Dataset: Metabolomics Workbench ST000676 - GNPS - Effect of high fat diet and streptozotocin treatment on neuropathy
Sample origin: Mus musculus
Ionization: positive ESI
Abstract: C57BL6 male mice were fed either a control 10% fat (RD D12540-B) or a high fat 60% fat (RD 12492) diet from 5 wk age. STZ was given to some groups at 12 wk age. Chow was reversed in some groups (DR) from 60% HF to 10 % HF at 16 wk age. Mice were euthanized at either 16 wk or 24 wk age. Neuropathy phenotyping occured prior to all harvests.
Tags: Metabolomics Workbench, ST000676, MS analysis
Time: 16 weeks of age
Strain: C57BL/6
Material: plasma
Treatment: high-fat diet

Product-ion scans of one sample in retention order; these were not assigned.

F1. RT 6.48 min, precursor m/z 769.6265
strong (>30%): 580.537
medium (5-30%): 579.535 752.552

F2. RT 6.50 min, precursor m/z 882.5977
strong (>30%): 605.545
medium (5-30%): 865.577

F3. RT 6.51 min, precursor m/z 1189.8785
strong (>30%): 784.584 785.585 786.600 806.569 810.601
medium (5-30%): 184.072 787.595 788.542 807.568 808.574

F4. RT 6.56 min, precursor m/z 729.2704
strong (>30%): 184.074 588.511

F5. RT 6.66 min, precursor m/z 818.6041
strong (>30%): 760.587 818.613
medium (5-30%): 184.074

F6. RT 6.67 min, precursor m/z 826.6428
strong (>30%): 768.592
medium (5-30%): 184.074 766.598

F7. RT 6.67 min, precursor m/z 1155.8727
strong (>30%): 760.585 761.581 782.570 783.561 1155.878
medium (5-30%): 768.586 769.593 782.534 790.566 791.589

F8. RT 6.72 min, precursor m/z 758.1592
strong (>30%): 184.073
medium (5-30%): 185.076

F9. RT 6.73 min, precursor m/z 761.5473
strong (>30%): 184.073 185.075
medium (5-30%): 125.000 184.962 759.163
weak (<5%): 86.097 496.337 497.343

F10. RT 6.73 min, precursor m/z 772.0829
strong (>30%): 184.072 760.583 761.590
medium (5-30%): 185.075 599.504 723.489 724.499 762.591 772.078
weak (<5%): 600.510

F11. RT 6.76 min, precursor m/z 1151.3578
strong (>30%): 782.561 834.598
medium (5-30%): 524.371 760.552 760.589 760.619 761.564 783.580 835.607 1151.364

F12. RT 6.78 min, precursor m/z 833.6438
strong (>30%): 184.073 810.601
medium (5-30%): 649.522 650.520 773.511 774.512 811.594
weak (<5%): 797.520 809.596 831.925

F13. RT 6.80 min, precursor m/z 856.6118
strong (>30%): 673.517 797.509
medium (5-30%): 651.534
weak (<5%): 853.853

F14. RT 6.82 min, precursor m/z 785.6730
strong (>30%): 184.073
medium (5-30%): 185.076
weak (<5%): 784.100

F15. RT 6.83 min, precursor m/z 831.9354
strong (>30%): 649.516 773.510 810.602 811.606
medium (5-30%): 184.072 627.528 786.601 812.616
weak (<5%): 146.981 829.941

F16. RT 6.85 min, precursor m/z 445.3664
strong (>30%): 445.372
medium (5-30%): 193.081 219.220 289.290 307.287 307.304 403.342 417.367 427.364 428.391

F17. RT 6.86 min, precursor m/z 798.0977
strong (>30%): 184.073 786.599 787.600
medium (5-30%): 625.513 626.529 749.509 750.518 788.605 798.090

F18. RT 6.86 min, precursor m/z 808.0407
strong (>30%): 184.073 786.602 787.604 788.606
medium (5-30%): 603.531 625.514 749.507
weak (<5%): 185.075

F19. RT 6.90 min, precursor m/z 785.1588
strong (>30%): 184.073
medium (5-30%): 185.073 783.098 783.568
weak (<5%): 124.999 760.589

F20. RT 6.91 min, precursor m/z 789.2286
strong (>30%): 184.073 185.076
medium (5-30%): 186.078
weak (<5%): 125.000 187.081 787.091

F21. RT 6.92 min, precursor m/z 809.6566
strong (>30%): 184.073 626.520 750.513
medium (5-30%): 604.538 625.515 749.506 786.601 787.603
weak (<5%): 146.982 807.041

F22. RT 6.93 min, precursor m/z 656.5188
strong (>30%): 337.275 639.500
medium (5-30%): 267.210 285.221 309.048 359.257 591.374 621.497
weak (<5%): 133.102 335.272

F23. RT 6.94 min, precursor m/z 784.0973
strong (>30%): 184.073
medium (5-30%): 185.076
weak (<5%): 782.089 782.557

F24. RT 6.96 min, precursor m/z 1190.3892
strong (>30%): 786.600 808.582 1190.386
medium (5-30%): 749.505 787.607 809.584
weak (<5%): 184.072

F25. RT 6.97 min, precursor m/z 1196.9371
strong (>30%): 786.601 787.602
medium (5-30%): 184.072 788.600 808.582
weak (<5%): 809.578

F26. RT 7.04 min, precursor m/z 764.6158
strong (>30%): 579.536
medium (5-30%): 184.074 623.542

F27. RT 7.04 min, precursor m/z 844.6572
strong (>30%): 786.601
medium (5-30%): 184.074

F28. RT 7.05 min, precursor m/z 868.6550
strong (>30%): 810.602 868.667
medium (5-30%): 184.073 812.612
weak (<5%): 811.612 812.577

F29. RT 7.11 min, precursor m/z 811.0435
strong (>30%): 184.074
medium (5-30%): 185.076
weak (<5%): 762.601 784.584 785.589 786.597 808.586

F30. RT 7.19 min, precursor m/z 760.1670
strong (>30%): 184.073
medium (5-30%): 185.076
weak (<5%): 742.629
